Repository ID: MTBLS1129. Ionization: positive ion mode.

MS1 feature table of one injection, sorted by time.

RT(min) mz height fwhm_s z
5.62 282.277 3.3e3 4 -
5.62 219.899 3.1e3 5 -
5.63 490.291 9.9e3 3 1
5.63 552.261 5.4e3 3 1
5.63 262.637 4.3e3 3 -
5.63 295.608 3.8e3 2 2
5.63 321.131 3.4e3 3 -
5.63 396.311 4.1e3 3 -
5.64 357.278 7.9e3 3 1
5.65 165.991 3.1e3 4 -
5.67 255.942 1.1e4 2 -
5.67 518.324 8.7e3 3 1
5.67 185.114 8.0e3 121 -
5.67 350.254 5.0e3 6 1
5.67 371.265 3.8e3 34 1
5.68 278.638 2.8e3 3 -
5.68 228.267 1.6e4 3 1
5.68 239.969 7.6e3 3 -
5.68 384.297 3.3e3 3 -
5.69 542.321 3.5e3 3 1
5.70 371.268 3.7e3 2 2
5.70 279.092 8.7e3 13 -
5.70 241.175 3.7e3 3 -
5.71 231.907 5.8e3 6 -
5.71 627.533 4.3e3 88 -
5.72 252.269 1.2e4 2 -
5.72 255.945 1.1e4 37 -
5.72 264.268 9.5e3 3 -
5.72 282.583 4.0e3 2 -
5.72 323.275 5.3e3 3 -
5.72 384.239 3.6e3 2 1
5.73 236.999 5.1e3 21 -
5.74 218.151 4.7e3 12 1
5.74 282.903 3.2e3 3 -
5.74 149.058 9.3e3 3 -
5.74 256.954 3.3e3 16 -
5.74 441.211 3.0e3 4 -
5.75 625.246 3.3e3 3 1
5.76 478.295 6.9e3 3 -
5.76 371.263 4.6e3 3 -
5.76 358.165 4.4e3 2 -
5.76 125.081 3.7e3 3 -
5.76 354.283 3.7e3 5 -
5.76 338.077 3.3e3 2 -
5.76 281.051 3.1e3 3 -
5.77 229.139 3.9e3 47 -
5.77 415.352 3.1e3 3 -
5.77 374.319 2.9e3 3 -
5.78 452.275 1.2e4 3 1
5.78 174.127 3.9e3 3 -
5.79 242.285 6.6e3 4 1
5.79 231.910 5.8e3 4 -
5.80 516.307 9.7e3 5 1
5.80 784.581 3.7e3 34 -
5.80 400.269 2.9e3 7 -
5.81 578.273 5.6e3 5 1
5.81 308.616 3.8e3 5 2
5.81 466.351 3.2e3 3 -
5.82 304.299 1.6e4 3 1
5.82 258.278 1.4e4 3 -
5.82 282.903 3.6e3 3 -
5.82 217.104 3.6e3 23 -
5.83 482.323 5.8e3 3 1
5.83 502.291 5.2e3 4 1
5.84 502.298 5.1e3 3 1
5.84 277.236 8.6e3 3 -
5.84 322.296 6.9e3 3 1
5.85 256.299 5.5e3 3 -
5.86 321.261 1.8e4 3 -
5.86 511.157 1.6e4 3 1
5.86 527.132 1.0e4 3 1
5.86 761.587 5.6e3 69 -
5.86 366.321 4.1e3 3 1
5.86 325.198 3.4e3 3 -
5.86 387.271 2.8e3 3 -
5.86 321.265 1.7e4 3 -
5.86 284.295 1.1e4 3 1
5.86 282.903 3.5e3 4 -
5.87 126.989 4.5e3 20 -
5.87 229.142 3.7e3 2 -
5.88 415.353 1.1e4 3 1
5.88 255.942 9.3e3 3 -
5.88 61.008 7.8e3 109 -
5.88 337.272 6.8e3 8 -
5.88 627.541 3.7e3 8 1
5.88 478.294 1.5e4 3 1
5.88 355.211 3.4e3 3 -
5.90 200.199 3.0e3 3 -
5.90 361.272 7.2e3 3 1
5.90 568.342 7.1e3 3 1
5.90 271.656 3.6e3 3 2
5.91 502.293 1.7e4 3 1
5.91 542.320 1.3e4 3 1
5.91 280.150 8.8e3 3 -
5.91 604.291 6.0e3 3 1
5.91 321.623 4.7e3 3 -
5.91 319.194 3.6e3 4 -
5.91 621.282 3.1e3 3 -
5.92 291.646 7.5e3 3 2
5.92 271.660 4.4e3 3 2
5.92 527.261 3.3e3 2 -
5.92 282.907 3.8e3 3 -
5.93 165.989 3.9e3 7 -
5.93 291.196 6.4e3 3 -
5.94 440.275 4.3e3 3 1
5.94 229.139 3.5e3 2 -
5.95 217.104 3.4e3 9 -
5.96 239.966 7.6e3 3 -
5.96 260.638 1.1e4 3 2
5.96 566.278 3.1e3 2 -
5.97 503.187 6.0e3 2 -
5.97 231.907 5.5e3 3 -
5.97 218.151 4.8e3 21 -
5.97 548.275 4.0e3 3 1
5.97 521.197 3.9e3 3 -
5.97 564.240 2.8e3 3 -
5.98 570.283 4.9e3 3 1
5.98 354.286 3.4e3 19 -
5.98 302.212 6.3e3 4 -
5.98 199.187 5.6e3 30 -
5.98 301.075 4.3e3 59 -
5.99 303.648 2.2e4 3 2
5.99 302.216 5.8e3 4 -
5.99 579.293 3.8e3 5 -
5.99 652.289 3.2e3 3 -
5.99 473.198 2.1e4 3 1
5.99 500.272 1.4e4 3 1
5.99 460.283 8.3e3 3 1
5.99 635.253 3.5e3 4 1
6.00 516.240 1.1e4 3 1
6.00 590.317 1.1e4 3 -
6.00 337.272 1.0e4 4 -
6.00 457.403 9.5e3 3 1
6.00 479.187 9.1e3 3 -
6.00 497.197 8.7e3 3 -
6.00 524.274 7.3e3 3 -
6.00 455.186 6.9e3 3 1
6.00 361.271 5.4e3 4 -
6.00 478.518 3.0e3 1 -
6.01 270.625 7.8e3 3 -
6.01 518.288 4.2e3 2 2
6.01 530.287 3.8e3 2 -
6.01 188.919 1.3e4 1 -
6.01 231.911 9.4e3 2 -
6.01 318.876 8.7e3 1 -
6.01 319.196 6.7e3 4 -
6.01 77.039 4.4e3 1 -
6.01 100.111 3.4e3 2 -
6.02 621.287 1.7e4 3 1
6.02 627.296 1.1e4 3 -
6.02 603.293 1.0e4 5 -
6.02 643.276 7.1e3 4 1
6.02 551.309 7.0e3 3 -
6.02 659.250 5.8e3 6 1
6.02 619.276 3.2e3 3 -
6.02 581.798 3.0e3 3 -
6.02 539.314 2.1e4 2 2
6.02 621.282 1.8e4 3 1
6.02 558.293 1.5e4 2 1
6.02 330.124 1.3e4 2 2
6.02 520.873 1.3e4 2 -
6.02 483.247 1.2e4 3 -
6.02 459.355 1.1e4 3 -
6.02 628.292 1.0e4 3 1
6.02 313.635 9.8e3 3 2
6.02 542.558 7.2e3 2 -
6.02 283.657 5.9e3 2 -
6.02 281.645 5.1e3 3 -
6.02 333.623 5.1e3 3 2
6.02 327.076 5.1e3 3 1
6.02 544.580 5.0e3 2 -
6.02 782.563 4.2e3 8 -
6.02 240.099 4.2e3 4 -
6.02 582.295 4.2e3 2 -
6.02 550.300 3.7e3 2 2
6.02 626.273 3.5e3 3 -
6.02 531.326 3.1e3 2 -
6.03 240.102 4.6e3 3 -
6.03 308.621 3.3e3 4 2
6.03 589.794 3.2e3 3 -
6.03 316.608 2.9e3 3 -
6.03 588.316 6.3e3 4 1
6.04 472.343 2.1e4 3 1
6.04 199.189 5.6e3 3 -
6.04 436.282 5.5e3 4 -
6.06 282.907 3.4e3 3 -
6.07 468.369 4.4e3 3 1
6.07 313.234 3.1e3 11 -
6.07 289.153 3.8e3 2 -
6.08 330.337 1.2e4 3 1
6.09 386.326 6.9e3 3 -
6.09 231.907 5.3e3 9 -
6.09 82.017 4.7e3 2 -
6.10 442.355 7.4e3 3 -
6.10 232.927 6.0e3 14 -
6.10 256.954 3.3e3 17 -
6.11 466.291 5.2e3 3 1
6.11 282.903 3.5e3 4 -
6.11 239.966 7.1e3 10 -
6.12 235.169 2.2e4 3 1
